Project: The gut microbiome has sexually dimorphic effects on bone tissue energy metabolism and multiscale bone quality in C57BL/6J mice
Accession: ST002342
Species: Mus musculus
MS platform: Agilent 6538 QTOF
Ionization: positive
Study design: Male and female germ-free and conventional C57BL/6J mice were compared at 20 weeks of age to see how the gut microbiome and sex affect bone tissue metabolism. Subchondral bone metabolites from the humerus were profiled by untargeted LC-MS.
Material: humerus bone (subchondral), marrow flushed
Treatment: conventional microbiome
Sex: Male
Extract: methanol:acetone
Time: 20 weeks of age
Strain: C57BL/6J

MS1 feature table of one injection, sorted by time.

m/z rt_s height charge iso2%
111.940 707 2.8e3 - -
140.915 707 1.6e3 - -
130.084 707 8.5e2 - -
139.104 709 1.5e3 - -
124.986 709 1.0e3 - -
120.968 710 3.0e3 - -
110.974 710 1.2e3 - -
267.113 711 9.4e2 - -
115.960 713 2.3e3 - -
105.940 713 2.0e3 - -
132.063 713 1.6e3 - -
215.124 713 1.2e3 - -
132.075 714 1.6e3 - -
116.928 714 1.5e3 - -
124.175 714 1.0e3 - -
120.964 716 3.3e3 - -
128.948 716 1.4e3 - -
152.901 717 1.4e3 - -
221.874 717 1.1e3 - -
126.961 718 2.5e3 - -
353.256 718 1.8e3 - -
214.838 720 1.2e3 - -
102.088 720 1.0e3 - -
158.946 720 9.9e2 - -
226.152 721 1.7e3 - -
114.088 721 1.1e3 - -
158.972 722 1.6e3 - -
121.086 722 1.3e3 - -
220.880 722 1.0e3 - -
118.907 724 1.8e3 - -
305.154 724 1.7e3 - -
193.159 724 1.5e3 - -
136.057 725 2.7e3 - -
175.118 725 1.7e3 - -
349.176 725 1.0e3 - -
546.295 726 2.0e3 - -
288.918 728 1.9e3 - -
197.910 728 1.2e3 - -
134.940 728 8.2e2 - -
245.095 729 1.7e3 - -
221.874 729 8.9e2 - -
217.103 730 4.5e3 - -
1559.910 730 1.6e3 - -
126.997 730 1.5e3 - -
108.957 732 4.1e3 - -
285.276 732 1.8e3 - -
246.857 732 1.3e3 - -
174.874 732 1.1e3 - -
214.838 732 1.1e3 - -
124.268 732 7.2e2 - -
1521.955 733 1.0e3 - -
152.901 735 1.1e3 - -
139.117 735 8.4e2 - -
231.900 736 2.2e3 - -
215.119 736 1.3e3 - -
222.895 736 9.6e2 - -
102.123 737 1.5e3 - -
213.886 737 1.4e3 - -
301.134 739 1.6e3 - -
162.123 739 1.6e3 - -
200.852 741 1.6e3 - -
133.072 741 1.5e3 - -
148.906 741 9.7e2 - -
132.899 743 1.1e3 - -
121.098 743 1.0e3 - -
125.960 744 1.2e3 - -
197.910 745 1.3e3 - -
132.063 747 1.7e3 - -
193.923 747 1.3e3 - -
175.915 747 1.1e3 - -
289.119 747 9.9e2 - -
124.160 747 8.8e2 - -
319.219 747 7.6e2 - -
141.953 748 2.8e3 - -
215.083 748 1.4e3 - -
128.956 748 1.3e3 - -
122.141 748 7.0e2 - -
105.940 750 1.4e3 - -
114.088 750 1.1e3 - -
120.078 751 1.9e3 - -
113.935 751 1.6e3 - -
166.128 751 1.4e3 - -
110.056 751 1.2e3 - -
305.154 752 1.8e3 - -
217.103 754 3.6e3 - -
126.997 754 1.5e3 - -
193.972 754 9.9e2 - -
192.937 755 1.0e3 - -
120.964 756 2.7e3 - -
132.099 756 1.4e3 - -
184.883 758 4.8e3 - -
121.086 758 1.3e3 - -
193.159 758 1.2e3 - -
175.118 759 1.5e3 - -
139.104 759 1.2e3 - -
152.901 759 9.0e2 - -
111.943 760 1.9e3 - -
200.852 760 9.9e2 - -
239.234 760 9.0e2 - -
175.915 762 1.2e3 - -
323.221 762 8.7e2 - -
110.067 763 2.2e3 - -
126.965 763 2.1e3 - -
285.271 763 2.0e3 - -
297.164 763 1.2e3 - -
140.915 763 1.2e3 - -
240.839 763 9.3e2 - -
124.986 763 9.0e2 - -
132.899 765 9.2e2 - -
226.173 765 8.4e2 - -
161.977 766 1.7e3 - -
220.875 766 9.8e2 - -
267.113 767 7.7e2 - -
193.991 769 9.5e2 - -
192.937 770 1.3e3 - -
132.075 770 1.0e3 - -
349.176 770 9.8e2 - -
221.874 770 9.7e2 - -
116.928 771 2.1e3 - -
166.128 771 1.5e3 - -
134.887 771 1.2e3 - -
174.874 771 9.7e2 - -
381.291 771 9.2e2 - -
220.932 774 1.5e3 - -
113.939 774 1.5e3 - -
160.176 774 1.4e3 - -
162.123 775 1.4e3 - -
213.886 775 1.4e3 - -
250.174 778 1.0e3 - -
126.957 780 1.8e3 - -
130.155 780 1.7e3 - -
285.276 780 1.6e3 - -
134.891 781 1.2e3 - -
214.838 782 8.7e2 - -
126.062 782 8.6e2 - -
128.948 784 1.6e3 - -
148.906 784 1.3e3 - -
104.104 784 1.2e3 - -
226.901 784 8.7e2 - -
166.128 785 1.7e3 - -
294.896 785 1.3e3 - -
132.099 786 1.2e3 - -
220.932 786 1.1e3 - -
295.188 786 1.1e3 - -
222.895 786 8.6e2 - -
217.103 788 3.8e3 - -
120.968 789 2.3e3 - -
102.127 789 1.4e3 - -
141.933 789 1.1e3 - -
105.940 790 1.6e3 - -
197.910 790 1.1e3 - -
201.883 790 9.2e2 - -
111.943 792 1.8e3 - -
147.028 793 1.6e3 - -
158.972 793 1.3e3 - -
106.062 793 9.3e2 - -
124.160 793 8.2e2 - -
136.057 795 3.1e3 - -
244.915 795 1.8e3 - -
198.121 795 9.2e2 - -
198.909 795 6.9e2 - -
212.140 796 1.6e3 - -
175.915 796 9.0e2 - -
126.961 797 1.7e3 - -
152.901 797 9.9e2 - -
126.089 797 8.7e2 - -
324.886 797 7.9e2 - -
111.940 799 1.6e3 - -
110.974 799 1.6e3 - -
243.936 799 1.3e3 - -
213.881 799 1.2e3 - -
137.102 800 2.5e3 - -
114.955 800 1.9e3 - -
244.910 800 1.5e3 - -
220.932 800 1.4e3 - -
226.901 800 1.0e3 - -
126.957 803 2.0e3 - -
200.852 803 1.0e3 - -
102.127 804 1.5e3 - -
294.896 804 1.0e3 - -
141.953 805 2.5e3 - -
295.188 807 1.0e3 - -
174.874 807 9.6e2 - -
139.104 808 1.2e3 - -
267.113 808 1.2e3 - -
120.968 810 2.5e3 - -
100.932 810 1.4e3 - -
116.973 810 9.2e2 - -
102.937 811 1.4e3 - -
120.078 812 1.6e3 - -
305.148 812 1.5e3 - -
297.164 812 1.3e3 - -
197.910 812 1.2e3 - -
128.948 812 1.1e3 - -
226.152 812 1.0e3 - -
117.931 812 8.6e2 - -
102.053 815 1.3e3 - -
158.972 815 1.3e3 - -
158.066 815 1.1e3 - -
141.957 816 2.2e3 - -
114.914 818 2.0e3 - -
126.089 818 1.3e3 - -
289.119 818 1.3e3 - -
139.002 818 1.1e3 - -
301.134 818 1.1e3 - -
381.291 818 1.1e3 - -
305.239 818 8.7e2 - -
217.103 819 4.3e3 - -
158.959 819 1.3e3 - -
218.915 819 1.1e3 - -
114.951 820 1.8e3 - -
116.928 822 9.9e2 - -
173.076 823 8.4e2 - -
245.095 824 1.8e3 - -
126.965 824 1.7e3 - -
250.174 824 9.3e2 - -
126.997 826 1.4e3 - -
215.119 827 1.6e3 - -
132.071 827 1.2e3 - -
109.987 827 1.0e3 - -
110.067 829 1.8e3 - -
111.943 829 1.5e3 - -
114.088 829 1.3e3 - -
121.086 830 1.2e3 - -
267.113 830 9.0e2 - -
120.964 831 2.6e3 - -
285.271 831 1.9e3 - -
295.188 831 1.2e3 - -
108.957 833 3.0e3 - -
243.936 833 1.3e3 - -
226.901 833 1.3e3 - -
109.099 833 1.0e3 - -
216.918 833 8.5e2 - -
1521.955 834 1.0e3 - -
239.234 834 9.0e2 - -
134.093 835 1.4e3 - -
116.973 835 1.3e3 - -
160.176 835 1.1e3 - -
162.123 835 1.0e3 - -
123.154 835 9.8e2 - -
148.906 837 1.2e3 - -
217.103 838 4.5e3 - -
220.927 838 1.3e3 - -
105.940 839 1.6e3 - -
100.074 839 1.5e3 - -
1243.959 839 1.2e3 - -
175.145 839 9.2e2 - -
114.955 841 1.5e3 - -
158.972 841 1.5e3 - -
132.063 841 1.4e3 - -
381.291 841 1.1e3 - -
175.915 841 9.2e2 - -
220.875 845 1.1e3 - -
100.928 846 1.9e3 - -
130.155 846 1.4e3 - -
111.940 849 1.5e3 - -
197.910 849 1.2e3 - -
198.909 850 1.4e3 - -
168.946 850 1.3e3 - -
137.958 852 2.2e3 - -
126.961 852 1.7e3 - -
123.050 852 1.5e3 - -
140.915 852 1.4e3 - -
289.119 852 1.3e3 - -
126.089 852 1.2e3 - -
267.113 853 1.5e3 - -
111.943 853 1.4e3 - -
240.953 854 2.1e3 - -
226.152 854 1.3e3 - -
132.075 854 9.6e2 - -
114.951 856 1.6e3 - -
156.135 856 1.3e3 - -
231.900 856 1.3e3 - -
193.991 856 1.2e3 - -
109.073 856 9.0e2 - -
285.276 857 1.8e3 - -
114.088 857 1.2e3 - -
305.239 857 1.1e3 - -
217.097 859 4.1e3 - -
295.188 859 9.1e2 - -
200.906 859 7.1e2 - -
353.256 860 1.7e3 - -
102.123 860 1.4e3 - -
106.062 860 9.8e2 - -
204.884 860 9.7e2 - -
130.982 860 8.6e2 - -
137.962 861 3.0e3 - -
148.906 861 1.2e3 - -
137.102 863 2.5e3 - -
132.099 864 1.5e3 - -
285.271 864 1.4e3 - -
121.086 864 1.0e3 - -
158.976 865 1.2e3 - -
301.134 867 1.4e3 - -
204.889 867 1.0e3 - -
198.924 867 7.1e2 - -
124.959 868 3.6e3 - -
120.964 868 2.2e3 - -
285.276 871 2.3e3 - -
305.148 871 1.7e3 - -
139.104 871 1.1e3 - -
214.136 872 2.0e3 - -
162.916 872 1.4e3 - -
162.123 872 1.2e3 - -
166.128 872 1.1e3 - -
324.886 872 9.9e2 - -
193.991 872 9.6e2 - -
136.996 874 2.5e3 - -
137.958 874 2.1e3 - -
198.909 874 1.2e3 - -
111.940 875 1.8e3 - -
120.078 875 1.2e3 - -
114.955 876 1.6e3 - -
226.901 876 1.4e3 - -
161.977 878 1.6e3 - -
126.062 878 1.0e3 - -
215.134 878 7.7e2 - -
220.875 878 7.6e2 - -
305.154 879 1.9e3 - -
126.997 879 1.5e3 - -
132.063 879 1.3e3 - -
349.176 879 1.0e3 - -
197.910 879 8.8e2 - -
353.263 880 2.7e3 - -
108.961 880 2.3e3 - -
116.928 880 1.3e3 - -
105.068 880 1.2e3 - -
137.102 882 2.3e3 - -
120.968 882 2.3e3 - -
116.106 882 1.0e3 - -
441.294 882 7.9e2 - -
105.940 883 1.4e3 - -
231.905 884 1.8e3 - -
100.074 884 1.2e3 - -
425.210 884 1.2e3 - -
220.927 884 1.1e3 - -
142.945 887 1.6e3 - -
250.174 887 1.4e3 - -
158.976 887 1.1e3 - -
267.113 889 1.3e3 - -
134.940 889 1.2e3 - -
1521.952 889 1.1e3 - -
123.054 890 2.4e3 - -
128.948 890 1.6e3 - -
100.085 890 1.2e3 - -
161.981 891 1.4e3 - -
212.140 891 1.4e3 - -
116.973 893 1.5e3 - -
130.155 894 1.5e3 - -
116.992 894 1.2e3 - -
301.134 897 1.5e3 - -
215.083 897 1.2e3 - -
305.239 897 1.1e3 - -
258.247 897 7.8e2 - -
126.062 898 1.7e3 - -
132.099 898 1.1e3 - -
110.974 899 1.1e3 - -
141.957 901 2.0e3 - -
218.915 901 1.2e3 - -
226.152 901 1.2e3 - -
123.007 901 1.2e3 - -
148.105 901 9.6e2 - -
120.964 902 2.8e3 - -
132.063 902 1.6e3 - -
102.123 902 1.2e3 - -
243.936 902 1.0e3 - -
105.940 903 1.6e3 - -
143.995 905 1.8e3 - -
126.957 905 1.4e3 - -
297.164 906 1.0e3 - -
164.925 908 1.7e3 - -
198.909 908 1.5e3 - -
114.088 908 9.6e2 - -
137.106 909 2.4e3 - -
108.957 912 3.0e3 - -
137.958 912 1.8e3 - -
176.926 912 7.6e2 - -
126.965 913 1.5e3 - -
113.935 913 9.1e2 - -
226.901 914 1.6e3 - -
139.002 914 1.4e3 - -
102.937 914 1.4e3 - -
148.110 914 1.4e3 - -
134.887 914 1.2e3 - -
369.345 914 8.1e2 - -
138.101 917 5.8e3 - -
142.945 918 1.4e3 - -
215.119 918 1.2e3 - -
256.261 918 9.0e2 - -
152.901 918 8.1e2 - -
137.102 920 2.3e3 - -
102.127 920 1.7e3 - -
161.977 920 1.1e3 - -
256.902 920 1.1e3 - -
239.234 920 1.1e3 - -
240.953 921 1.4e3 - -
134.940 921 1.1e3 - -
158.972 923 1.4e3 - -
425.210 923 1.3e3 - -
258.247 923 1.1e3 - -
